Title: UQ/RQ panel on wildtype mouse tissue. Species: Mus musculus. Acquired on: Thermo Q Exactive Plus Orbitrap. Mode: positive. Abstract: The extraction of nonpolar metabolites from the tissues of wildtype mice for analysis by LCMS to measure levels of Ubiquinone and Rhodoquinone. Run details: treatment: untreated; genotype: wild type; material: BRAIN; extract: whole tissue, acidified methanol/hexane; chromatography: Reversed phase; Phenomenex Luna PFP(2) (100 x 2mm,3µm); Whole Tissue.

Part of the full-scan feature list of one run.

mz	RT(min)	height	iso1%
823.104	4.21	3.6e4	-
670.410	4.21	3.1e4	-
891.690	4.21	2.7e4	-
938.714	4.21	2.5e4	-
743.435	4.22	2.9e4	-
632.394	4.24	8.1e4	-
764.554	4.24	7.5e4	-
862.502	4.24	2.4e4	-
610.607	4.25	8.6e4	-
736.556	4.25	8.6e4	-
774.439	4.25	8.1e4	-
621.430	4.25	6.5e4	-
607.389	4.25	6.4e4	34
709.496	4.25	5.7e4	-
605.398	4.25	5.1e4	-
775.430	4.25	3.4e4	-
881.635	4.25	3.2e4	-
659.515	4.25	2.9e4	-
967.666	4.25	2.8e4	90
645.510	4.25	2.7e4	-
936.735	4.25	2.7e4	-
929.654	4.25	2.5e4	-
633.494	4.26	5.3e4	39
674.517	4.26	4.3e4	-
867.681	4.26	4.2e4	-
884.701	4.26	4.2e4	-
879.587	4.26	4.1e4	-
937.743	4.26	3.4e4	-
882.660	4.26	3.3e4	-
915.684	4.26	2.7e4	-
794.087	4.27	3.9e4	-
721.572	4.27	3.4e4	-
879.288	4.27	3.0e4	47
743.558	4.27	2.6e4	-
852.120	4.27	2.5e4	-
867.695	4.28	4.7e4	79
644.602	4.28	4.3e4	-
907.671	4.28	4.3e4	-
816.649	4.28	3.6e4	-
828.681	4.28	3.5e4	-
842.669	4.28	3.0e4	-
663.013	4.28	2.4e4	-
785.590	4.29	4.7e4	-
934.627	4.29	3.2e4	-
601.477	4.29	3.0e4	-
931.685	4.29	2.9e4	-
858.661	4.29	2.8e4	-
956.729	4.29	2.7e4	-
841.664	4.29	2.5e4	-
656.518	4.30	7.2e4	-
657.512	4.30	4.7e4	-
684.547	4.30	4.7e4	-
938.731	4.30	3.9e4	-
605.533	4.30	3.0e4	-
715.555	4.30	2.6e4	-
652.554	4.31	4.2e4	-
654.575	4.31	3.0e4	-
624.569	4.31	3.0e4	-
714.559	4.31	2.4e4	-
710.614	4.32	3.4e4	-
739.644	4.32	3.3e4	-
918.717	4.32	3.2e4	-
622.542	4.32	2.7e4	-
705.498	4.32	2.6e4	-
905.652	4.32	2.4e4	-
912.720	4.33	4.8e4	80
883.693	4.33	4.7e4	-
768.645	4.33	4.5e4	53
868.693	4.33	4.5e4	-
737.567	4.33	4.4e4	-
935.722	4.33	4.4e4	-
757.625	4.33	4.2e4	-
694.602	4.33	4.0e4	-
763.600	4.33	3.6e4	-
892.700	4.33	3.4e4	-
886.710	4.33	2.6e4	-
649.436	4.34	4.7e4	-
907.683	4.34	4.5e4	82
766.536	4.34	4.1e4	-
721.056	4.34	3.6e4	-
933.703	4.34	3.5e4	-
692.033	4.34	3.3e4	-
696.466	4.34	3.2e4	-
819.589	4.34	3.1e4	-
915.695	4.34	3.0e4	-
680.585	4.34	2.8e4	-
970.748	4.34	2.5e4	-
765.513	4.34	2.4e4	-
724.497	4.35	4.5e4	-
840.678	4.35	3.6e4	-
626.597	4.35	2.8e4	-
695.440	4.35	2.6e4	-
779.095	4.35	2.6e4	-
851.623	4.36	8.4e4	-
836.133	4.36	7.4e4	-
724.505	4.36	6.1e4	-
891.699	4.36	3.7e4	-
750.075	4.36	3.4e4	-
689.518	4.36	3.0e4	-
626.590	4.36	2.5e4	-
865.159	4.37	5.0e4	-
660.491	4.37	2.7e4	-
638.570	4.38	4.4e4	-
755.567	4.38	3.4e4	-
629.607	4.39	5.6e4	-
626.399	4.39	5.1e4	-
616.611	4.39	5.1e4	29
600.473	4.39	3.8e4	-
693.450	4.39	3.5e4	-
757.594	4.39	3.4e4	-
775.449	4.39	2.9e4	-
862.501	4.39	2.7e4	-
612.529	4.39	2.5e4	-
664.618	4.40	6.1e4	-
656.227	4.40	6.1e4	-
733.556	4.40	3.8e4	-
842.646	4.40	3.7e4	-
918.733	4.40	3.6e4	-
855.634	4.40	3.5e4	-
898.750	4.40	3.5e4	-
665.636	4.40	3.1e4	-
940.740	4.40	2.9e4	-
924.748	4.40	2.6e4	-
946.734	4.40	2.4e4	-
894.711	4.41	6.4e4	-
756.568	4.41	4.1e4	-
785.661	4.41	2.9e4	-
919.572	4.41	2.9e4	-
666.627	4.41	2.7e4	-
652.567	4.41	2.4e4	-
803.662	4.42	3.2e4	-
894.173	4.42	3.2e4	-
923.737	4.43	3.4e4	-
689.530	4.43	2.4e4	-
798.524	4.44	7.5e4	-
629.618	4.44	3.5e4	-
757.586	4.44	3.5e4	-
951.697	4.44	2.7e4	-
694.465	4.44	2.5e4	-
909.698	4.45	7.8e4	-
649.427	4.45	5.5e4	28
861.497	4.45	5.2e4	-
920.729	4.45	4.8e4	-
815.670	4.45	3.4e4	-
605.524	4.45	3.2e4	-
976.748	4.45	2.4e4	-
678.592	4.47	3.0e4	-
708.618	4.47	2.5e4	-
712.572	4.48	3.3e4	-
860.602	4.49	6.5e4	-
942.710	4.50	7.7e4	-
908.714	4.50	7.6e4	-
954.789	4.50	7.5e4	-
635.420	4.50	6.5e4	-
764.641	4.50	6.3e4	-
699.406	4.50	6.1e4	-
749.529	4.51	8.5e4	-
655.382	4.51	8.3e4	-
811.088	4.51	6.9e4	-
626.397	4.51	6.5e4	-
607.561	4.51	6.5e4	-
665.628	4.51	6.3e4	-
683.535	4.51	4.4e4	-
757.463	4.51	3.9e4	-
743.432	4.51	3.5e4	-
606.417	4.51	3.4e4	-
617.601	4.52	8.0e4	-
667.530	4.52	7.7e4	-
618.615	4.52	7.7e4	-
926.744	4.52	7.5e4	-
857.743	4.52	7.4e4	-
750.536	4.52	7.3e4	-
927.731	4.52	7.1e4	-
689.515	4.52	5.9e4	-
639.404	4.52	5.0e4	-
741.592	4.52	4.8e4	-
615.485	4.52	4.3e4	-
931.701	4.53	8.7e4	-
703.413	4.53	8.4e4	-
718.545	4.53	7.8e4	-
860.707	4.53	7.6e4	-
881.662	4.53	7.3e4	-
649.446	4.53	6.7e4	-
969.743	4.53	6.7e4	-
901.711	4.53	6.6e4	-
916.688	4.53	6.5e4	-
699.592	4.53	5.8e4	-
619.423	4.53	5.5e4	-
600.613	4.53	4.7e4	-
738.503	4.53	4.5e4	-
617.510	4.53	3.6e4	-
612.359	4.53	3.1e4	-
665.441	4.54	8.6e4	-
967.698	4.54	8.3e4	-
791.574	4.54	6.7e4	-
965.707	4.54	6.5e4	-
968.729	4.54	6.3e4	-
605.407	4.54	6.2e4	-
652.449	4.54	5.7e4	-
608.402	4.54	5.4e4	-
957.713	4.54	5.2e4	-
742.584	4.54	4.9e4	-
721.499	4.54	4.3e4	-
722.496	4.55	5.4e4	-
628.499	4.55	4.5e4	-
680.616	4.55	4.3e4	-
886.702	4.56	4.7e4	-
874.768	4.56	4.5e4	-
953.759	4.56	3.6e4	-
934.735	4.57	7.7e4	-
937.741	4.57	7.3e4	-
609.586	4.57	4.8e4	-
639.500	4.57	4.6e4	-
693.451	4.57	4.4e4	-
635.543	4.57	4.2e4	-
637.392	4.57	3.1e4	-
905.654	4.57	2.6e4	-
723.487	4.57	2.6e4	-
679.458	4.58	5.9e4	-
608.576	4.58	4.7e4	-
764.669	4.58	4.7e4	-
624.502	4.58	4.5e4	-
964.788	4.58	4.1e4	-
638.653	4.58	4.0e4	-
750.671	4.58	4.0e4	-
757.451	4.58	3.8e4	-
708.637	4.58	2.9e4	-
671.571	4.58	2.4e4	-
767.604	4.60	8.7e4	-
785.562	4.60	4.5e4	-
663.586	4.60	2.6e4	-
706.633	4.61	3.4e4	-
615.623	4.62	8.7e4	-
621.430	4.62	4.7e4	-
869.682	4.63	7.3e4	-
857.652	4.63	3.3e4	-
785.661	4.63	2.6e4	-
916.754	4.64	4.9e4	-
720.651	4.64	4.1e4	56
802.691	4.64	3.7e4	-
766.517	4.64	3.6e4	-
855.715	4.64	2.6e4	-
721.638	4.64	2.4e4	-
801.664	4.65	3.6e4	-
860.703	4.66	5.5e4	-
618.557	4.66	5.3e4	-
941.706	4.66	4.5e4	-
873.748	4.66	4.0e4	-
854.691	4.66	2.9e4	-
676.612	4.67	4.4e4	59
631.543	4.67	3.7e4	-
877.697	4.67	3.4e4	-
749.532	4.67	2.7e4	-
677.480	4.67	2.4e4	-
791.546	4.68	6.5e4	-
872.723	4.68	5.7e4	-
799.554	4.68	5.5e4	-
863.636	4.68	4.7e4	-
649.431	4.68	4.4e4	36
644.588	4.68	4.3e4	-
717.401	4.68	3.8e4	-
804.546	4.68	3.4e4	-
940.748	4.68	2.5e4	-
721.503	4.69	6.6e4	-
838.572	4.69	6.1e4	-
706.498	4.69	6.0e4	-
768.541	4.69	5.7e4	-
861.624	4.69	5.2e4	-
879.590	4.69	4.5e4	-
780.565	4.69	4.5e4	-
707.483	4.69	4.4e4	-
670.422	4.69	3.7e4	-
980.808	4.69	3.4e4	-
881.638	4.69	3.4e4	-
770.581	4.69	2.6e4	-
774.566	4.70	8.6e4	-
775.561	4.70	8.2e4	-
806.406	4.70	7.9e4	-
853.662	4.70	7.4e4	-
797.390	4.70	6.2e4	-
798.376	4.70	4.8e4	63
766.381	4.70	4.7e4	-
663.757	4.70	4.5e4	-
663.154	4.70	4.4e4	-
680.724	4.70	4.1e4	-
708.770	4.70	3.1e4	-
775.035	4.70	2.8e4	-
796.377	4.70	2.6e4	-
934.747	4.71	5.5e4	-
790.551	4.71	3.0e4	-
935.731	4.72	7.7e4	-
864.658	4.72	6.2e4	-
819.589	4.72	6.0e4	-
865.676	4.72	5.9e4	-
881.654	4.72	5.0e4	-
788.623	4.72	4.7e4	-
939.742	4.72	4.2e4	-
938.746	4.72	4.1e4	-
880.635	4.72	3.6e4	-
818.472	4.72	3.5e4	-
846.672	4.72	3.4e4	-
840.693	4.72	3.4e4	-
923.600	4.72	2.9e4	-
639.351	4.72	2.4e4	-
820.678	4.73	6.7e4	-
800.685	4.73	4.7e4	-
870.704	4.73	4.1e4	-
905.623	4.73	3.9e4	-
871.714	4.73	3.8e4	-
679.465	4.73	3.7e4	-
674.504	4.73	2.8e4	-
811.579	4.74	3.7e4	-
733.565	4.74	3.5e4	-
855.706	4.74	2.5e4	-
842.711	4.75	5.1e4	-
816.701	4.75	4.6e4	-
899.745	4.75	3.5e4	51
600.560	4.75	2.7e4	-
946.753	4.75	2.6e4	-
690.629	4.76	5.9e4	56
658.602	4.76	4.6e4	57
650.641	4.76	2.8e4	-
774.447	4.77	4.7e4	-
823.645	4.77	4.5e4	-
907.686	4.78	4.9e4	-
941.716	4.78	4.0e4	66
918.712	4.78	3.9e4	-
748.689	4.78	3.8e4	54
841.692	4.78	3.4e4	-
733.553	4.78	3.2e4	-
928.749	4.78	2.7e4	-
940.748	4.78	2.6e4	-
716.537	4.78	2.6e4	-
815.711	4.79	4.6e4	-
827.701	4.79	3.9e4	-
871.729	4.79	3.6e4	-
629.606	4.79	3.3e4	-
677.468	4.79	3.0e4	-
692.650	4.79	2.4e4	45
833.599	4.80	4.9e4	-
755.570	4.80	3.8e4	-
763.598	4.80	2.8e4	-
924.774	4.81	3.4e4	-
951.692	4.81	2.6e4	-
609.593	4.81	2.6e4	-
880.621	4.81	2.5e4	-
870.722	4.82	3.8e4	-
620.603	4.82	3.5e4	-
624.607	4.83	5.7e4	48
843.722	4.83	3.7e4	-
672.628	4.83	3.2e4	69
743.585	4.83	2.6e4	-
651.542	4.83	2.6e4	43
878.732	4.83	2.5e4	-
644.495	4.84	3.3e4	-
705.644	4.84	3.0e4	57
785.567	4.84	2.9e4	-
847.628	4.84	2.5e4	-
769.571	4.86	4.7e4	-
770.590	4.86	3.9e4	-
790.681	4.86	3.4e4	-
710.509	4.86	3.3e4	-
717.560	4.86	2.7e4	-
702.541	4.87	6.4e4	61
792.543	4.87	5.3e4	-
832.587	4.87	5.1e4	-
704.651	4.87	5.0e4	-
849.672	4.87	3.4e4	-
931.668	4.89	2.8e4	-
707.464	4.89	2.7e4	-
835.563	4.90	3.6e4	-
753.563	4.91	4.7e4	-
886.716	4.91	2.8e4	-
660.613	4.92	8.3e4	44
686.640	4.92	3.8e4	46
607.530	4.92	3.8e4	-
737.561	4.92	2.8e4	-
940.740	4.92	2.5e4	-
631.622	4.93	8.7e4	-
934.693	4.93	3.6e4	-
924.776	4.93	3.5e4	-
635.416	4.93	2.9e4	-
757.459	4.93	2.9e4	-
862.503	4.93	2.7e4	-
967.666	4.93	2.7e4	-
770.570	4.93	2.6e4	-
758.602	4.95	8.5e4	51
834.582	4.95	4.0e4	-
925.720	4.95	3.9e4	66
733.560	4.95	3.8e4	-
793.547	4.95	3.7e4	52
609.601	4.95	3.5e4	-
853.475	4.95	3.3e4	-
822.629	4.95	2.6e4	-
799.536	4.96	5.1e4	-
634.632	4.96	3.1e4	-
914.750	4.96	2.9e4	-
944.726	4.96	2.8e4	-
718.659	4.96	2.7e4	50
750.405	4.97	8.6e4	49
